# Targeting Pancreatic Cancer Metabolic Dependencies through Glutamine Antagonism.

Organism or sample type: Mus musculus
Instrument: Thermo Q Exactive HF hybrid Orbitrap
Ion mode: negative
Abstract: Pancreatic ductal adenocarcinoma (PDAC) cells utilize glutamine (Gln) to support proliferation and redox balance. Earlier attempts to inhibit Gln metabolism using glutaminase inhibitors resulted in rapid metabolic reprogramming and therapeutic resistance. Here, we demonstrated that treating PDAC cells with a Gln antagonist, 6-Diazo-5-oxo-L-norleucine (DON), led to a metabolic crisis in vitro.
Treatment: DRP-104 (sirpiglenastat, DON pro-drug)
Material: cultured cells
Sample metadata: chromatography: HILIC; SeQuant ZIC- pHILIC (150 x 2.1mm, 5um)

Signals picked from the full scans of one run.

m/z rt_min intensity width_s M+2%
315.001 8.95 3.0e4 27 -
157.050 8.95 3.0e4 48 -
362.217 8.95 2.9e4 14 -
116.048 8.97 1.7e5 6 -
127.982 8.97 1.3e5 11 -
233.012 8.97 1.3e5 14 -
78.030 8.97 4.6e4 12 -
125.009 8.97 4.6e4 23 -
115.028 8.97 3.8e4 23 -
361.970 8.97 3.3e4 26 -
164.071 8.97 3.2e4 20 -
165.978 8.97 3.1e4 12 -
223.798 8.97 3.0e4 19 -
403.182 8.99 4.2e4 24 -
516.168 9.01 7.9e4 9 -
121.081 9.01 3.3e4 13 -
89.041 9.03 5.6e4 9 -
230.077 9.03 4.5e4 21 -
78.018 9.03 3.8e4 9 -
116.093 9.08 1.8e5 13 -
122.060 9.08 4.7e4 13 -
78.041 9.08 4.0e4 5 -
282.000 9.08 3.7e4 13 -
206.066 9.10 2.6e4 21 -
78.020 9.12 4.2e4 8 -
78.042 9.12 4.2e4 8 -
179.034 9.15 3.9e4 21 -
493.171 9.15 3.9e4 18 -
227.906 9.15 3.6e4 21 -
304.065 9.17 1.0e5 17 -
78.019 9.17 3.5e4 13 -
150.042 9.17 3.1e4 9 -
344.057 9.17 3.1e4 15 -
78.031 9.17 3.0e4 6 -
172.998 9.17 2.9e4 19 -
94.996 9.19 9.8e4 12 -
127.896 9.19 3.7e4 15 -
91.036 9.19 3.4e4 14 -
121.900 9.21 3.8e4 5 -
216.942 9.21 3.0e4 23 -
94.962 9.23 1.1e5 6 -
166.014 9.23 7.7e4 9 -
166.091 9.23 7.1e4 12 -
225.908 9.23 5.2e4 35 -
78.042 9.23 3.8e4 9 -
78.030 9.23 2.8e4 6 -
121.901 9.25 4.0e4 14 -
172.916 9.25 3.1e4 12 -
194.939 9.25 3.1e4 28 -
76.957 9.25 3.0e4 51 -
288.021 9.27 4.3e4 13 -
179.034 9.27 3.9e4 23 -
114.077 9.30 1.6e5 6 -
114.033 9.30 1.5e5 11 -
166.093 9.30 7.1e4 18 -
206.046 9.30 6.7e4 29 -
121.924 9.30 4.4e4 6 -
120.093 9.30 4.0e4 8 -
91.005 9.30 3.4e4 8 -
121.946 9.30 3.1e4 8 -
78.042 9.30 3.1e4 5 -
172.999 9.30 2.9e4 11 -
145.060 9.30 2.7e4 22 -
169.097 9.32 1.1e5 60 -
174.954 9.32 5.2e4 71 -
121.903 9.32 2.7e4 9 -
105.018 9.38 9.1e4 23 -
121.926 9.38 3.7e4 5 -
194.939 9.38 3.2e4 7 -
94.963 9.40 1.1e5 43 -
166.015 9.40 7.8e4 37 -
175.072 9.40 5.9e4 10 -
91.005 9.40 3.8e4 18 -
78.043 9.40 3.3e4 16 -
145.061 9.42 3.7e4 12 -
414.150 9.42 3.3e4 22 -
78.019 9.42 3.1e4 8 -
111.007 9.45 3.3e4 85 -
78.041 9.45 3.1e4 5 -
369.109 9.45 2.9e4 23 -
367.117 9.47 5.8e4 44 -
151.060 9.47 5.1e4 14 -
121.901 9.47 3.3e4 10 -
190.045 9.49 8.0e4 11 -
207.829 9.49 3.5e4 65 -
78.020 9.49 3.1e4 8 -
121.922 9.49 2.7e4 12 -
195.999 9.52 6.1e4 68 -
265.043 9.52 5.3e4 13 -
180.022 9.54 1.4e5 12 -
121.924 9.54 5.1e4 13 -
151.060 9.54 3.7e4 8 -
78.042 9.54 3.6e4 21 -
212.023 9.56 1.3e5 18 -
163.039 9.56 5.6e4 13 -
228.098 9.56 5.5e4 13 -
121.947 9.56 3.7e4 10 -
355.030 9.56 3.3e4 14 -
78.044 9.56 3.2e4 12 -
399.095 9.56 2.7e4 14 -
78.020 9.56 2.7e4 13 -
212.075 9.58 1.8e5 21 -
401.180 9.58 1.5e5 17 79
259.129 9.58 8.8e4 13 -
175.072 9.58 7.0e4 33 -
259.004 9.58 5.6e4 10 -
415.130 9.58 4.5e4 14 -
216.098 9.58 4.0e4 18 -
119.049 9.58 3.1e4 10 -
331.065 9.58 2.9e4 21 -
189.090 9.60 1.8e5 13 -
422.177 9.60 8.0e4 19 36
128.036 9.60 7.2e4 22 -
89.041 9.60 5.5e4 31 -
392.167 9.60 5.3e4 24 -
242.040 9.60 5.0e4 26 -
93.033 9.60 4.1e4 24 -
246.109 9.60 4.1e4 20 -
121.945 9.60 4.0e4 15 -
409.122 9.60 3.7e4 15 -
405.103 9.60 3.6e4 17 -
121.924 9.60 3.6e4 17 -
365.057 9.60 3.1e4 18 -
121.902 9.62 3.8e4 15 -
252.067 9.64 3.4e4 24 -
243.061 9.64 3.3e4 9 -
362.094 9.64 3.1e4 5 -
283.068 9.66 1.2e5 17 -
166.015 9.66 6.5e4 9 -
91.005 9.66 3.5e4 12 -
205.082 9.68 1.8e5 19 -
111.019 9.68 8.8e4 9 -
401.155 9.70 3.6e4 12 -
157.050 9.72 3.2e4 54 -
96.976 9.74 1.0e5 110 -
134.864 9.74 7.5e4 11 -
121.903 9.74 2.8e4 9 -
283.077 9.76 3.6e4 18 -
76.981 9.76 3.0e4 19 -
162.040 9.79 3.0e4 19 -
127.982 9.81 1.2e5 14 -
173.957 9.81 9.8e4 45 -
166.014 9.81 6.8e4 16 -
241.093 9.81 3.9e4 19 -
172.915 9.81 3.6e4 28 -
290.087 9.83 1.1e5 18 -
77.968 9.83 3.8e4 87 -
155.946 9.83 3.1e4 38 -
96.976 9.85 1.1e5 41 -
128.035 9.85 1.1e5 15 -
129.012 9.85 7.6e4 13 -
166.092 9.85 6.9e4 13 -
403.555 9.85 4.4e4 14 -
287.051 9.87 1.8e5 18 -
94.996 9.87 1.1e5 15 -
89.041 9.87 5.3e4 28 -
202.071 9.87 3.6e4 13 -
121.946 9.87 2.7e4 13 -
171.077 9.89 3.7e4 15 -
369.097 9.89 3.5e4 17 -
134.864 9.91 8.8e4 26 -
206.046 9.91 7.0e4 42 -
135.000 9.91 4.9e4 6 -
135.057 9.91 4.7e4 14 -
75.008 9.91 3.8e4 17 -
121.923 9.93 3.6e4 8 -
95.979 9.95 1.9e5 91 -
162.959 9.95 3.4e4 24 -
239.003 9.95 2.9e4 22 -
136.032 9.95 2.8e4 20 -
127.983 9.98 1.1e5 14 -
94.963 9.98 1.0e5 15 -
121.028 9.98 1.0e5 103 -
166.015 9.98 5.9e4 14 -
172.917 9.98 3.0e4 17 -
383.113 10.00 1.2e5 16 -
283.029 10.00 7.0e4 18 -
121.948 10.00 2.8e4 7 -
71.013 10.02 1.2e5 16 -
128.035 10.02 1.1e5 31 -
94.996 10.02 1.1e5 14 -
166.093 10.02 7.0e4 14 -
113.023 10.02 6.4e4 18 -
91.037 10.02 3.6e4 10 -
172.999 10.02 3.2e4 14 -
78.958 10.02 2.9e4 4 -
242.051 10.04 5.1e4 17 -
157.050 10.04 3.2e4 37 -
78.043 10.04 3.0e4 12 -
366.108 10.04 2.8e4 14 -
78.966 10.04 2.8e4 100 -
367.104 10.06 1.2e5 12 -
129.012 10.06 8.0e4 13 -
78.043 10.06 3.3e4 17 -
344.101 10.08 1.4e5 12 -
94.962 10.08 1.2e5 20 -
94.996 10.08 1.1e5 11 -
127.982 10.08 9.9e4 9 -
203.834 10.08 9.6e4 64 -
361.006 10.08 6.9e4 17 -
